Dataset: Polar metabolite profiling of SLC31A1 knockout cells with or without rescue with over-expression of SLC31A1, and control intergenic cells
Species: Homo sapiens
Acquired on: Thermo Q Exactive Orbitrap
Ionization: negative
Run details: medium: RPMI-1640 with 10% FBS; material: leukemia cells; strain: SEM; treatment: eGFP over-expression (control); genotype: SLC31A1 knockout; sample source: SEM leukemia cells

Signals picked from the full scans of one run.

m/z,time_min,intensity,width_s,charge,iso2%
293.998,8.77,7.6e5,7,-,-
310.971,8.77,7.3e5,7,-,-
364.889,8.77,6.7e5,7,-,-
250.007,8.77,5.7e5,8,-,-
230.980,8.77,5.6e5,14,-,-
251.945,8.77,5.5e5,8,-,-
371.975,8.77,5.3e5,7,-,-
212.928,8.77,5.2e5,6,-,-
257.925,8.77,5.0e5,11,-,-
243.062,8.77,4.7e5,10,-,-
352.875,8.77,4.5e5,6,-,-
354.876,8.77,4.4e5,10,-,-
378.073,8.77,4.4e5,8,-,-
336.020,8.77,4.2e5,11,-,-
152.996,8.77,4.0e5,14,-,-
234.921,8.77,3.9e5,8,-,-
112.999,8.77,3.8e5,22,-,-
259.921,8.77,3.7e5,10,-,-
291.084,8.77,3.7e5,5,-,-
236.928,8.77,3.6e5,12,-,-
430.962,8.77,3.5e5,6,-,-
450.949,8.77,3.5e5,6,-,-
159.030,8.77,3.5e5,10,-,-
416.979,8.77,3.4e5,6,-,-
318.010,8.77,3.3e5,6,-,-
494.956,8.77,3.1e5,8,-,-
584.032,8.77,3.1e5,6,-,-
264.072,8.77,3.1e5,14,-,-
380.905,8.77,3.0e5,11,-,-
333.916,8.77,3.0e5,5,-,-
391.033,8.79,3.1e6,8,1,-
294.994,8.79,2.6e6,10,-,-
268.901,8.79,1.2e6,10,-,-
319.006,8.79,8.9e5,10,-,-
412.073,8.79,8.6e5,7,-,-
286.003,8.79,7.5e5,12,-,-
283.030,8.79,7.1e5,11,-,-
378.049,8.79,3.3e5,8,-,-
228.051,8.79,3.0e5,5,-,-
123.061,8.79,3.6e6,6,-,-
147.030,8.79,2.8e6,14,-,-
143.010,8.79,2.3e6,8,-,-
390.982,8.79,1.9e6,10,1,-
234.062,8.79,1.6e6,14,-,-
237.062,8.79,1.4e6,5,-,-
383.047,8.79,1.2e6,7,-,-
183.007,8.79,1.1e6,16,-,-
201.017,8.79,1.0e6,6,-,-
304.068,8.79,8.4e5,10,-,-
111.009,8.79,8.2e5,16,-,-
231.051,8.79,8.1e5,8,-,-
74.025,8.79,8.1e5,11,-,-
331.919,8.79,7.1e5,13,-,-
170.046,8.79,6.5e5,10,-,-
250.057,8.79,6.3e5,16,-,-
245.030,8.79,6.3e5,12,-,-
334.095,8.79,5.1e5,5,-,-
228.063,8.79,4.4e5,5,-,-
139.051,8.79,4.3e5,8,-,-
309.916,8.79,4.3e5,7,-,-
167.989,8.79,4.2e5,16,-,-
232.993,8.79,4.1e5,6,-,-
359.975,8.79,3.8e5,8,-,-
209.002,8.79,3.5e5,6,-,-
130.957,8.79,3.5e5,8,-,-
302.928,8.79,3.5e5,11,-,-
351.877,8.79,3.3e5,6,-,-
291.072,8.79,3.3e5,5,-,-
339.001,8.79,3.2e5,8,-,-
231.972,8.79,3.2e5,13,-,-
245.078,8.79,2.8e5,8,-,-
293.176,8.81,2.8e6,15,1,-
237.124,8.81,1.1e6,13,-,-
379.069,8.81,1.1e6,8,1,-
342.960,8.81,9.1e5,7,-,-
364.042,8.81,6.6e5,17,-,-
360.038,8.81,5.4e5,6,-,-
422.004,8.81,5.1e5,11,-,-
329.028,8.81,4.4e5,8,-,-
264.983,8.82,3.1e6,6,-,-
439.149,8.82,1.6e6,7,-,-
586.993,8.82,1.5e6,11,1,9
318.064,8.82,1.5e6,6,1,-
360.971,8.82,1.5e6,7,-,-
220.046,8.82,1.4e6,14,-,-
262.074,8.82,1.3e6,6,-,-
379.978,8.82,1.1e6,17,-,-
277.943,8.82,1.0e6,8,-,-
166.028,8.82,9.3e5,6,-,-
84.009,8.82,9.2e5,32,-,-
223.046,8.82,7.3e5,15,-,-
157.014,8.82,6.9e5,6,-,-
360.026,8.82,6.7e5,7,-,-
288.053,8.82,6.1e5,5,-,-
127.999,8.82,5.8e5,14,-,-
142.999,8.82,5.7e5,13,-,-
317.068,8.82,5.6e5,5,-,-
184.025,8.82,5.6e5,19,-,-
275.093,8.82,5.4e5,4,-,-
120.977,8.82,5.3e5,14,-,-
246.062,8.82,4.9e5,8,-,-
141.019,8.82,4.4e5,17,-,-
199.991,8.82,4.4e5,11,-,-
168.836,8.82,4.3e5,8,-,-
275.041,8.82,4.1e5,15,-,-
153.869,8.82,3.7e5,8,-,-
289.037,8.82,3.7e5,8,-,-
373.082,8.82,3.6e5,5,-,-
186.983,8.82,3.5e5,6,-,-
283.023,8.82,3.4e5,7,-,-
233.011,8.82,3.3e5,5,-,-
290.020,8.82,3.0e5,5,-,-
311.018,8.82,2.9e5,5,-,-
260.058,8.82,2.8e5,4,-,-
324.865,8.82,2.8e5,7,-,-
298.970,8.82,2.8e5,5,-,-
365.073,8.82,2.7e5,8,-,-
306.036,8.82,2.7e5,6,-,-
333.027,8.84,3.2e6,8,1,-
361.022,8.84,2.0e6,8,1,-
303.017,8.84,7.8e5,7,-,-
263.986,8.84,7.4e5,7,-,-
291.036,8.84,6.1e5,10,-,-
305.051,8.84,6.0e5,10,-,-
322.046,8.84,5.8e5,10,-,-
349.059,8.84,4.5e5,6,-,-
306.064,8.84,4.0e5,5,-,-
281.997,8.84,2.8e5,6,-,-
351.038,8.85,3.6e6,6,1,27
323.043,8.85,2.5e6,6,1,-
162.839,8.85,1.5e6,25,-,-
291.017,8.85,1.1e6,6,-,-
378.037,8.85,1.0e6,7,-,-
350.041,8.85,1.0e6,7,-,-
332.031,8.85,1.0e6,8,-,-
282.993,8.85,1.0e6,8,-,-
127.004,8.85,9.6e5,16,-,-
371.045,8.85,8.5e5,5,-,-
132.900,8.85,8.1e5,14,-,-
321.027,8.85,7.1e5,6,-,-
263.022,8.85,6.9e5,11,-,-
303.036,8.85,6.5e5,16,-,-
220.993,8.85,5.7e5,6,-,-
366.037,8.85,5.0e5,7,-,-
359.997,8.85,4.5e5,4,-,-
331.093,8.85,4.4e5,9,-,-
274.057,8.85,4.3e5,10,-,-
247.046,8.85,3.8e5,18,-,-
261.006,8.85,3.4e5,6,-,-
448.019,8.85,3.0e5,6,-,-
523.099,8.85,2.8e5,5,-,-
261.042,8.85,2.7e5,5,-,-
291.969,8.87,1.6e6,7,-,-
293.966,8.87,5.2e5,8,-,-
235.027,8.87,4.5e5,5,-,-
391.994,8.87,3.0e5,6,-,-
212.002,8.87,3.6e6,17,-,-
349.022,8.87,3.6e6,6,1,-
179.020,8.87,3.4e6,16,-,-
134.865,8.87,2.4e6,30,-,-
367.033,8.87,2.2e6,6,1,-
199.036,8.87,2.0e6,10,-,-
135.895,8.87,1.9e6,14,-,-
72.993,8.87,1.8e6,17,-,-
160.842,8.87,1.4e6,29,-,-
341.036,8.87,1.1e6,6,-,-
393.080,8.87,9.6e5,5,1,-
333.077,8.87,8.9e5,47,-,-
279.017,8.87,8.0e5,5,-,-
348.025,8.87,7.8e5,6,-,-
137.892,8.87,7.5e5,11,-,-
323.026,8.87,5.6e5,6,-,-
245.958,8.87,5.6e5,5,-,-
364.069,8.87,5.2e5,5,-,-
139.023,8.87,4.9e5,21,-,-
331.012,8.87,4.5e5,5,-,-
470.115,8.87,3.5e5,5,-,-
382.992,8.87,3.5e5,5,-,-
127.051,8.87,3.3e5,6,-,-
223.036,8.87,2.8e5,4,-,-
299.025,8.87,2.7e5,13,-,-
359.047,8.89,4.6e5,9,-,-
405.096,8.89,3.4e5,5,-,-
197.808,8.90,3.3e6,10,-,-
195.811,8.90,2.8e6,10,-,-
199.805,8.90,1.7e6,10,-,-
791.941,8.90,1.3e6,10,-,-
136.863,8.90,1.2e6,29,-,-
196.025,8.90,1.2e6,11,-,-
428.932,8.90,6.7e5,22,-,-
100.004,8.90,5.9e5,16,-,-
249.042,8.90,4.8e5,5,-,-
458.908,8.90,3.6e5,5,-,-
313.062,8.90,3.1e5,37,-,-
393.001,8.90,3.0e5,14,-,-
293.032,8.90,2.9e5,8,-,-
345.008,8.90,2.8e5,5,-,-
352.093,8.90,2.8e5,4,-,-
364.057,8.92,2.1e6,9,-,-
369.013,8.92,5.8e5,13,1,-
